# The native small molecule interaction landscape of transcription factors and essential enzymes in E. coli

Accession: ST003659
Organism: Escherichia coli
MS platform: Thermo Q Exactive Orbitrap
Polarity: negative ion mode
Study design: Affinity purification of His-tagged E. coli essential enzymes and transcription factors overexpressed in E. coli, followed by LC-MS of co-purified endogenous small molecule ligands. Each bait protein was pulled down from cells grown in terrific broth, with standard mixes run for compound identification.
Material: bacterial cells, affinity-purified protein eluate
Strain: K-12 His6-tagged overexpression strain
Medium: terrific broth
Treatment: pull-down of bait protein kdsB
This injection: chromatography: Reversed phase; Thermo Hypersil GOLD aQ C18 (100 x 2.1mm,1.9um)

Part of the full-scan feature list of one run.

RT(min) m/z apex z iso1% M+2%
0.49 207.066 8.7e3 - - -
0.51 142.899 1.2e4 - - -
0.53 196.082 1.2e4 - - -
0.53 237.113 1.1e4 - - -
0.53 311.295 9.9e3 - - -
0.55 197.909 1.2e4 - - -
0.55 180.066 1.1e4 - - -
0.55 145.013 1.0e4 - - -
0.57 200.136 1.0e4 - - -
0.60 236.173 1.1e4 - - -
0.60 147.044 1.0e4 - - -
0.60 295.228 9.5e3 - - -
0.60 193.050 9.3e3 - - -
0.60 264.160 8.8e3 - - -
0.62 141.029 1.3e4 - - -
0.62 1481.956 1.0e4 - - -
0.62 157.097 9.2e3 - - -
0.68 107.049 1.2e4 - - -
0.68 192.853 1.0e4 - - -
0.70 149.951 1.2e4 - - -
0.70 231.005 1.1e4 - - -
0.70 277.144 1.1e4 - - -
0.70 197.987 9.8e3 - - -
0.72 284.867 1.6e4 - - -
0.72 368.871 1.4e4 - - -
0.72 285.271 1.1e4 - - -
0.72 138.909 1.0e4 - - -
0.75 144.102 1.1e4 - - -
0.75 231.175 1.0e4 - - -
0.77 290.893 1.3e4 - - -
0.77 492.808 9.7e3 - - -
0.79 265.144 9.3e3 - - -
0.81 144.029 1.1e4 - - -
0.81 237.149 1.0e4 - - -
0.81 216.033 9.8e3 - - -
0.81 226.181 9.2e3 - - -
0.81 109.039 8.2e3 - - -
0.81 148.039 7.9e3 - - -
0.83 217.853 1.6e4 - - -
0.83 134.060 1.1e4 - - -
